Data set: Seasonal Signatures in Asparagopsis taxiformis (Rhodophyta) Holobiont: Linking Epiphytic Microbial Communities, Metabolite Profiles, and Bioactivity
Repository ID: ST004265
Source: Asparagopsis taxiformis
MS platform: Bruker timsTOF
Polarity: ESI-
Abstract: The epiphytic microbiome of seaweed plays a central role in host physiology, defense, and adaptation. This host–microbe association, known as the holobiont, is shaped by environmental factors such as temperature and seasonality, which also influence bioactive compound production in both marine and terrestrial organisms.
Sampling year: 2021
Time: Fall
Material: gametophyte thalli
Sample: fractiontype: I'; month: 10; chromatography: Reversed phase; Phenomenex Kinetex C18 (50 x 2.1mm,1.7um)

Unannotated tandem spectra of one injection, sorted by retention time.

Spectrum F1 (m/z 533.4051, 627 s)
457.3575,29  473.3850,999  474.3869,420  475.3839,64

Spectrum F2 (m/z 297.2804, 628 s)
221.0666,713  297.2789,999

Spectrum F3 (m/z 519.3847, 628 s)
459.3217,70  473.3843,999  474.3887,326  475.3892,102

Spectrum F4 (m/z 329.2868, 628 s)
145.9683,18  283.2631,58  295.2498,15  311.2585,16  311.2740,70  312.2783,17
313.2577,114  314.2564,15  329.2884,999

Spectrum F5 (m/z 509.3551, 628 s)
126.9049,999

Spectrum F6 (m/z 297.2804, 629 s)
141.1238,205  221.0662,735  297.2802,999

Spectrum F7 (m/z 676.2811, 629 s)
126.9029,999  617.4664,866

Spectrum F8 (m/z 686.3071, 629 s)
312.2899,548  456.2726,98  641.5729,999  642.5748,384

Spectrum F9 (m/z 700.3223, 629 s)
305.0026,40  312.2897,800  313.2907,105  405.0353,45  476.2740,80  477.2787,64
496.2826,57  516.2865,58  539.5272,41  640.9734,40  641.5180,39  641.5712,999
642.3854,38  642.5762,258  643.3536,40  698.5142,37

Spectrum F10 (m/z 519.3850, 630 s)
424.4169,73  473.3844,999  474.3882,473  475.3891,156

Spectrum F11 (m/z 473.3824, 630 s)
143.1055,50  219.0865,95  457.3533,52  458.3544,77  473.3849,999

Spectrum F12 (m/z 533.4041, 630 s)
219.0897,36  260.9007,22  313.2896,20  473.3851,999  474.3867,392  475.3880,45

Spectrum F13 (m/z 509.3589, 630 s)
363.1848,999  491.3543,552

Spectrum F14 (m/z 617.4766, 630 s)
126.9042,75  167.0121,83  363.1839,744  364.1878,207  365.1852,138  531.3726,999
532.3738,347  533.3706,118  601.4537,533  602.4210,105  602.4516,472  603.4377,79
603.4487,93  617.4797,255

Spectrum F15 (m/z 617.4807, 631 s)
284.2688,62  363.1852,999  364.1868,246  365.1810,118  381.1930,62  531.3734,550
532.3743,290  533.3755,87  601.4002,70  601.4504,485  602.4478,315  603.4514,219
617.4807,338

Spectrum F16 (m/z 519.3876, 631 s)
472.9665,51  473.3842,999  474.3882,368  475.3881,102

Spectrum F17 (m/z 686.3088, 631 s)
312.2892,558  496.2751,342  641.5751,999  642.5735,481

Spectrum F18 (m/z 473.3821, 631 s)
143.0714,62  387.2689,60  387.2773,81  457.3531,122  458.3533,57  473.3845,999

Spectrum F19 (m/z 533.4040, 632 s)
219.0876,33  457.3467,23  459.3601,23  473.3853,999  473.4180,35  474.3531,23
474.3872,346  475.3815,78

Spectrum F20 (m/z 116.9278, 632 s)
100.9250,189  116.9284,999

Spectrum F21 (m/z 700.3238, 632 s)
305.0024,43  312.2908,569  313.2938,80  456.2693,62  476.2755,129  496.2786,63
496.2869,41  497.2861,38  516.2878,50  608.5983,54  641.5732,999  642.5748,370

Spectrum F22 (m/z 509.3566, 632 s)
509.2437,999

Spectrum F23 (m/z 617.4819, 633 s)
141.0183,93  142.9752,83  272.1323,70  363.1858,920  364.1865,205  531.3722,999
531.4084,93  532.3740,327  533.3839,68  601.4508,765  602.4535,446  603.4516,120
617.4891,223

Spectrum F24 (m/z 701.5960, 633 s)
305.0028,41  312.2900,279  313.2914,101  416.2527,46  516.2881,60  641.5173,38
641.5709,999  642.5737,729  643.5801,110

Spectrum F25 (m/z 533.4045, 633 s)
126.9073,21  473.3849,999  473.4184,21  474.3873,416  475.3876,129

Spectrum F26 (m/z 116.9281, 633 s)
100.9252,469  116.9290,999

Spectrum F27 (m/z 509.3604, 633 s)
363.1772,999

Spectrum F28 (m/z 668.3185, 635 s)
116.9295,999  126.9036,770  175.1153,770  201.0122,672  301.0404,606  534.3729,819

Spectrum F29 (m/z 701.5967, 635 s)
253.2179,39  312.2925,218  313.2957,77  456.2689,54  476.2808,34  641.5722,999
642.5763,519  642.6191,36  643.5734,242

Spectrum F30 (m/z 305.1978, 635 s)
143.0884,236  219.0880,715  289.1658,999  305.1986,333

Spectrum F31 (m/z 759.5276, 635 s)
116.9294,919  126.9047,181  161.1002,398  199.1694,194  227.2003,999  228.2085,171
253.2036,122  253.2179,865  254.2181,169  283.2661,152  329.2862,214  463.2921,452
699.4962,122  700.5128,134

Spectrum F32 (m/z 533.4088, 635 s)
126.9043,44  219.0824,23  473.3847,999  474.3883,321  475.3861,91

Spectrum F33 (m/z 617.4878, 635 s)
126.9059,78  363.1855,635  364.1856,268  389.2141,73  531.3738,767  532.3763,485
533.3805,98  534.3759,78  570.5099,146  601.4503,999  602.4501,416  603.4565,257
617.4840,255

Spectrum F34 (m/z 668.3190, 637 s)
116.9274,999  533.3491,932

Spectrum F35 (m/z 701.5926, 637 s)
227.1956,36  253.2188,71  312.2924,114  313.2934,64  556.2709,42  641.5737,999
642.5745,487  643.5720,205

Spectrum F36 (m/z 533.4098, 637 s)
457.3573,25  473.3856,999  474.3889,434  475.3919,110

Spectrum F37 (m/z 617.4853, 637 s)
363.1833,616  364.1857,178  531.3726,685  532.3745,344  533.3740,80  570.5076,127
601.4493,999  602.4486,143  602.4615,175  603.4435,98  617.4871,140  617.4922,167

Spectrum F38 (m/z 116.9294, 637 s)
100.9262,218  116.9284,999

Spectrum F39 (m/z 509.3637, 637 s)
363.1875,999

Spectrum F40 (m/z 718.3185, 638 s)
204.1672,160  282.2839,146  312.2905,999  313.2908,129  670.6016,137  701.5266,120

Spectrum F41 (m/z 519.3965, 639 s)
424.4209,59  473.3844,999  474.0521,51  474.3908,253  475.3771,63  475.3922,80

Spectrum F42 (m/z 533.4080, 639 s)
219.0881,32  473.3852,999  474.3878,376  475.3908,73

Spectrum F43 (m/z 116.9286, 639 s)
100.9255,261  116.9281,999

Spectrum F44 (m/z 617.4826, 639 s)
143.1071,83  363.1836,999  364.1881,135  365.1846,110  531.3727,939  532.3765,377
533.3749,87  571.5162,104  601.4476,829  602.4525,417  603.4494,211  617.4817,284

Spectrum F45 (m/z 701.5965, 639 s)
253.2172,37  312.2909,138  313.2939,77  496.2796,40  497.2776,35  641.5367,57
641.5739,999  642.3408,33  642.5729,607  643.5738,192

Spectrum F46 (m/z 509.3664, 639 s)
363.1880,999

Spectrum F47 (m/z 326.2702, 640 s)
282.2781,999

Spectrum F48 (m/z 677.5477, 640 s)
126.9049,999

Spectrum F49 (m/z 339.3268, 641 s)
339.3280,999

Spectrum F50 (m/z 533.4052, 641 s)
473.3853,999  474.3880,348  475.3863,85

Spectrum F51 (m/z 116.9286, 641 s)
100.9259,246  116.9291,999
